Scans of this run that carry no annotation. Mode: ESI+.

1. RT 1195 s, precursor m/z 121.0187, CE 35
63.887:486 76.960:534 78.956:999 81.071:789 95.086:555

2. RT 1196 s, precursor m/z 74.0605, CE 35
62.755:999

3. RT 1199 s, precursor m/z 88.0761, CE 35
50.315:284 65.464:330 72.081:999

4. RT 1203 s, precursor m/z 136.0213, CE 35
91.055:55 136.021:999

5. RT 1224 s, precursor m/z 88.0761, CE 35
62.688:252 65.748:228 70.738:248 72.081:999 82.714:238

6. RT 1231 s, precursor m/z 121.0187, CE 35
54.999:602 78.956:999 80.903:733

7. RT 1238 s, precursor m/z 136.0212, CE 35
59.932:31 83.999:42 86.918:44 136.021:999

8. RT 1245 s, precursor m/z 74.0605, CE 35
52.946:879 56.220:999 58.066:856 67.314:794 69.534:848

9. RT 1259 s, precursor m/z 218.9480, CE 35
51.135:122 52.266:153 65.626:158 75.285:157 109.814:214 164.272:153 203.144:655 212.663:179 216.493:178 218.948:999

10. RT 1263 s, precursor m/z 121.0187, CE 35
61.278:843 63.747:743 63.800:677 75.931:745 76.235:696 78.956:945 84.667:736 96.045:999

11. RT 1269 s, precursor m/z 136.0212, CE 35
91.055:63 136.021:999

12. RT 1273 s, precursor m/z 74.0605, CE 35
50.928:849 52.611:850 53.274:792 55.308:999 58.410:870 63.494:915 72.197:953

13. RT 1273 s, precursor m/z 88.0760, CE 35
50.135:164 72.081:999

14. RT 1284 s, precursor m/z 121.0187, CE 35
56.692:684 59.156:999 59.797:731 68.221:796 74.020:982

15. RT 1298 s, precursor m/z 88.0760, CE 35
72.081:999 78.961:253 83.948:296 84.903:276

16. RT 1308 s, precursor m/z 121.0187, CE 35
55.653:812 59.328:877 65.884:856 67.215:899 70.305:887 73.758:907 75.693:999 78.957:981

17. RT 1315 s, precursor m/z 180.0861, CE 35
68.096:473 107.071:678 156.986:934 174.985:999

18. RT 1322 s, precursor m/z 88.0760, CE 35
65.146:223 67.235:220 72.081:999 73.666:241 83.810:272

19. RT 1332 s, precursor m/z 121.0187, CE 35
54.406:748 56.880:655 61.594:681 65.515:724 75.602:793 76.499:724 81.071:999 89.430:793 97.402:700

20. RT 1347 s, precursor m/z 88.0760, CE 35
54.749:288 72.081:999 86.292:307

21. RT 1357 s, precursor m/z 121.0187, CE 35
50.853:762 61.820:807 64.415:999 73.427:779 104.459:855

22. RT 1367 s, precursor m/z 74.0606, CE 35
51.875:878 58.945:870 62.661:999

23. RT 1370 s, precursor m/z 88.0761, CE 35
53.252:155 72.081:999

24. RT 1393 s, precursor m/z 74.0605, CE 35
52.471:882 54.261:969 56.594:896 65.714:940 71.970:999

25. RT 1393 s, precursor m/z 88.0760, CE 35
52.041:163 68.113:182 72.081:999 72.705:248

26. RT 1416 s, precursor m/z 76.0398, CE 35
55.579:814 56.144:876 58.671:914 60.926:895 74.085:999

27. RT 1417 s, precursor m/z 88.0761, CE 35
51.786:187 58.745:179 62.438:197 63.162:219 66.496:198 70.999:196 72.081:999 81.975:193

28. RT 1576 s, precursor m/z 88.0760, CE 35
56.136:127 59.779:145 65.427:153 72.081:999 78.682:149

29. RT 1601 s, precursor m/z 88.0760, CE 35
50.795:116 70.647:142 72.081:999 84.177:131

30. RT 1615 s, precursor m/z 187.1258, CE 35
69.948:138 83.086:224 88.022:999 153.136:140 187.125:636

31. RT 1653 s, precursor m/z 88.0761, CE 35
55.518:139 61.635:172 66.146:149 69.685:163 71.928:201 72.081:999

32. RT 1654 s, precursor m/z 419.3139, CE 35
57.071:218 71.086:550 85.102:288 149.023:999

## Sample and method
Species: Mus musculus
Mass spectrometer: Thermo Q Exactive Orbitrap
This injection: treatment: 13C-glucose infusion of dam for 3 hours; genotype: wild type dam; health: normal pregnancy (euglycemic); time: embryonic day 15; material: maternal serum
Project: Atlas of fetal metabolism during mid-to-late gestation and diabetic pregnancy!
